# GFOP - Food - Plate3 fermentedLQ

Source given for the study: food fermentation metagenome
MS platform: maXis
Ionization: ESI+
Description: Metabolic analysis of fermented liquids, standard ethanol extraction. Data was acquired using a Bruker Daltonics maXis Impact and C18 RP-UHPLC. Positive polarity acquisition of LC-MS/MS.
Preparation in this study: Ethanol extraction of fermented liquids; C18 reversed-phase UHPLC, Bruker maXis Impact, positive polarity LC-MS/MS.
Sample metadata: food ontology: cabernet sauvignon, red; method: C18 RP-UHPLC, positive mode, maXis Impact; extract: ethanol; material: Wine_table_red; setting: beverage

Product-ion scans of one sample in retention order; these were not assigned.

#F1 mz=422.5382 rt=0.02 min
m/z|norm. int.
149.012|100
131.001|86
167.021|35
393.975|19

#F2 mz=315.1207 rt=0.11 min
m/z|norm. int.
149.059|100
149.010|20
105.034|20
131.001|14
167.020|10
150.064|6
175.027|5

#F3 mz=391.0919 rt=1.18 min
m/z|norm. int.
205.038|100
187.028|48
251.044|47
177.007|28
233.032|24
230.138|24
223.049|21
158.997|21
309.181|20
140.986|16
161.013|16
205.001|14
158.082|14
231.168|13

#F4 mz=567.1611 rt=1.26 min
m/z|norm. int.
391.093|100
251.044|94
233.033|86
347.102|81
349.081|74
293.054|68
329.092|47
231.054|42
275.045|39
331.071|29
209.033|28
305.091|26
373.081|26
215.022|26

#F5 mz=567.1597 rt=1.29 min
m/z|norm. int.
391.092|100
251.044|100
233.033|93
293.054|76
349.081|69
347.100|67
231.054|41
275.043|37
329.092|34
373.082|29
209.033|27
305.090|26
287.077|24
269.058|23

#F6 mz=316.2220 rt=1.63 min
m/z|norm. int.
169.047|100
86.097|33
149.060|14
199.180|11
170.052|10
216.122|10
185.047|6
155.067|6
105.034|5
203.137|5
159.067|4
301.036|4
147.043|4
221.033|4

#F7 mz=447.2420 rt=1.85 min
m/z|norm. int.
201.123|100
229.117|21
247.110|17
202.129|12
156.103|10
219.134|8
86.097|6
72.081|4
183.113|4
141.103|4
173.128|3
191.070|3
231.113|3
187.112|3

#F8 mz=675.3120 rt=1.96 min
m/z|norm. int.
231.113|100
158.096|32
214.086|25
232.116|16
188.070|9
159.099|4
215.089|3
130.066|2

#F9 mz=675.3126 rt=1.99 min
m/z|norm. int.
231.112|100
158.096|35
214.086|26
232.116|13
188.071|9
159.099|5
215.091|3
130.063|3

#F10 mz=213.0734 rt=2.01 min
m/z|norm. int.
168.081|100
154.064|47
167.073|40
169.084|14
140.046|11
144.082|11
155.069|9
93.021|8
130.067|5
126.091|5
141.068|5
196.088|5

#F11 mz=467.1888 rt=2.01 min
m/z|norm. int.
467.189|100
306.205|11
244.121|9
262.128|8
449.178|6
367.188|5
221.033|4
164.106|4
231.112|4
303.048|4
287.045|3
322.141|3
287.128|3
307.215|3

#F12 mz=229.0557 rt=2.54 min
m/z|norm. int.
181.098|100
125.071|49
153.103|17
147.046|15
131.000|11
182.100|10
119.050|10
125.018|9
135.023|8
149.007|8
91.053|8
167.023|6
123.022|5
137.018|5

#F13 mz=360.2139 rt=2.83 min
m/z|norm. int.
171.149|100
162.074|59
72.082|28
199.145|14
116.073|13
261.144|13
163.079|8
102.055|7
88.038|7
116.057|6
172.154|5
86.097|5
100.080|5
143.078|5

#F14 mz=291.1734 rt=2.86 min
m/z|norm. int.
132.084|100
84.082|35
200.130|19
133.088|10
134.079|6
182.119|6
256.152|5
147.045|5
274.159|4
238.149|4
291.172|3
198.112|3

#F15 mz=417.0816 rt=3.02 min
m/z|norm. int.
181.049|100
263.018|56
189.018|11
137.060|10
245.186|10
195.029|9
182.053|9
264.023|8
153.055|8
245.010|7
86.097|6
133.063|6
165.053|5
165.094|5

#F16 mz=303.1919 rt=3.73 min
m/z|norm. int.
275.019|100
153.018|74
257.005|56
285.004|53
231.030|36
158.079|34
201.018|33
191.033|29
230.053|26
229.013|24
257.046|24
247.025|23
149.058|23
258.008|22

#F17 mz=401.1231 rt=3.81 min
m/z|norm. int.
251.091|100
315.087|38
181.049|26
252.094|16
325.071|13
399.071|11
326.077|10
235.060|10
340.094|9
266.056|9
309.076|9
236.068|8
316.091|8
281.080|8

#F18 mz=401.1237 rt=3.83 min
m/z|norm. int.
251.092|100
315.085|36
399.071|27
181.049|26
252.093|15
325.068|14
309.075|13
316.091|10
301.070|10
190.062|10
266.054|9
236.069|9
338.041|9
281.081|9

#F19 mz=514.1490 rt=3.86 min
m/z|norm. int.
145.061|100
264.032|21
195.010|18
199.074|17
211.073|15
236.036|14
439.117|10
130.051|9
207.013|7
268.116|7
194.026|6
146.065|6
265.040|6
153.058|6

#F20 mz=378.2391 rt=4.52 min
m/z|norm. int.
364.059|100
336.064|31
120.081|27
365.063|19
194.118|8
366.062|7
337.065|5
157.135|5
344.095|5

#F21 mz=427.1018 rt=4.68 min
m/z|norm. int.
381.060|100
382.065|19
297.075|11
353.066|8
427.103|7
325.070|7
383.066|4
399.074|3
298.076|3
354.072|3

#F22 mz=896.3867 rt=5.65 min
m/z|norm. int.
298.274|100
734.334|26
896.383|19
299.279|16
735.343|13
558.301|12
280.262|8
261.039|4
300.282|3
316.286|3
736.339|3
559.307|2
540.299|2

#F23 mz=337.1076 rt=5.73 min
m/z|norm. int.
263.081|100
264.089|20
337.105|19
206.083|18
281.091|11
309.088|11
149.013|11
207.090|9
291.115|9
309.116|8
169.022|6
262.068|5
335.178|5
291.066|5

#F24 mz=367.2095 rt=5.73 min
m/z|norm. int.
367.209|100
277.060|16
221.033|15
279.158|8
203.024|7
185.011|5
365.137|5
167.022|4
131.001|4
239.046|4

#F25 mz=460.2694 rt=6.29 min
m/z|norm. int.
119.085|100
135.079|49
217.124|16
136.082|13
107.086|9
120.088|9
129.055|5
91.057|5
189.165|5

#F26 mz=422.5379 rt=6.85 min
m/z|norm. int.
149.012|100
131.002|85
167.020|30
376.516|23
307.491|19
317.493|19
318.495|18

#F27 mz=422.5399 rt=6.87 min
m/z|norm. int.
149.012|100
131.001|54
167.024|49
331.947|15

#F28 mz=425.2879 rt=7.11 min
m/z|norm. int.
425.288|100
149.011|3
131.001|3
331.957|1
230.137|1
397.246|1
167.024|1

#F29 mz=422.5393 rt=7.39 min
m/z|norm. int.
131.003|100
149.013|95
167.023|50
298.485|32
297.481|29
318.495|23

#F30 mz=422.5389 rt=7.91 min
m/z|norm. int.
149.012|100
131.002|61
167.025|30
415.975|21
393.977|18

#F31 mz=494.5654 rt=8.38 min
m/z|norm. int.
494.569|100
363.169|9
307.106|8

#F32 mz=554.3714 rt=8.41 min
m/z|norm. int.
554.372|100
447.291|10
551.366|5

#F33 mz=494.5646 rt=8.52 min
m/z|norm. int.
494.565|100
270.317|3

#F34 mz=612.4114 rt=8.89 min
m/z|norm. int.
612.412|100
447.292|8
389.248|6
117.095|5

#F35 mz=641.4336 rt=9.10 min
m/z|norm. int.
641.436|100
447.305|5

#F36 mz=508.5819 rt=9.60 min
m/z|norm. int.
508.582|100

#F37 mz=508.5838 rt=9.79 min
m/z|norm. int.
508.583|100
507.316|5

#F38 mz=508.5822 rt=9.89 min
m/z|norm. int.
508.583|100
203.052|4

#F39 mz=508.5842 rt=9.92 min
m/z|norm. int.
508.582|100

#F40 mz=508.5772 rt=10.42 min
m/z|norm. int.
508.581|100
506.564|4
492.551|4

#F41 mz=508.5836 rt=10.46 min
m/z|norm. int.
508.582|100
256.299|3
506.573|3

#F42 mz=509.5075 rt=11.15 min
m/z|norm. int.
282.279|100
254.248|79
283.280|36
299.306|20
226.215|18
253.265|16
203.053|15
255.252|15
271.276|14
281.292|13
507.332|13
310.309|11

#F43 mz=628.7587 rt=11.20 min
m/z|norm. int.
628.759|100
203.054|8
186.120|7
626.404|7

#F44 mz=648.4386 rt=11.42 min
m/z|norm. int.
648.439|100
337.105|31
338.111|7
447.296|5
389.245|5
632.419|5
438.288|4

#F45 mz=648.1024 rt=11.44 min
m/z|norm. int.
648.100|100
337.106|18
467.311|8
207.024|7
505.341|6
447.293|6
338.110|6
438.287|5
417.243|5
587.268|5
82.946|5
203.051|4

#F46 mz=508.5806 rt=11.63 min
m/z|norm. int.
508.582|100
135.004|5
207.024|4
270.322|4
184.891|4
184.981|3
132.988|3
179.029|3

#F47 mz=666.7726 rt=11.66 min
m/z|norm. int.
666.769|100
417.239|11
651.437|11
423.268|8
311.293|8
207.023|7
475.302|7
649.419|6
200.128|6
622.026|6
164.919|6

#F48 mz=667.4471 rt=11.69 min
m/z|norm. int.
667.450|100
160.035|7
438.287|6
184.979|5
207.025|5
409.266|5
651.431|5
157.108|4
132.982|4
452.279|4
563.380|4

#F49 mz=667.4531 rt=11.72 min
m/z|norm. int.
667.451|100
438.286|6
505.334|6
351.224|5
389.253|5
651.434|5
311.298|5

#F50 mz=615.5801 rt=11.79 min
m/z|norm. int.
615.580|100
184.980|2
207.018|1
346.880|1

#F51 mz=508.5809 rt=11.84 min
m/z|norm. int.
508.579|100
135.003|10
207.024|7
256.263|6
203.052|6
184.891|5
162.996|5
184.981|5
284.297|4
254.279|4
191.029|4

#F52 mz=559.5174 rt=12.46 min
m/z|norm. int.
559.518|100
184.981|13
207.025|7
135.008|4
179.027|4
191.027|4

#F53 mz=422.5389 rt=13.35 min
m/z|norm. int.
149.012|100
131.001|69
167.022|57
164.985|19
415.973|16
393.978|15
112.990|13
331.953|12
247.896|10
413.980|10
58.964|9
185.036|8
314.947|8
119.002|7

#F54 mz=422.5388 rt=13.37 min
m/z|norm. int.
149.012|100
131.002|73
167.024|38
331.955|17
393.973|15
100.991|12
377.014|11
415.977|10
112.990|9
185.031|9
134.994|9
413.973|9
289.945|8
137.009|7

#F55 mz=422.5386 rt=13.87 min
m/z|norm. int.
131.001|100
149.013|79
167.023|45
221.035|30
112.991|24

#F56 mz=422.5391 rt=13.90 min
m/z|norm. int.
149.013|100
131.003|96
167.022|64
277.060|40
413.975|21
221.037|20
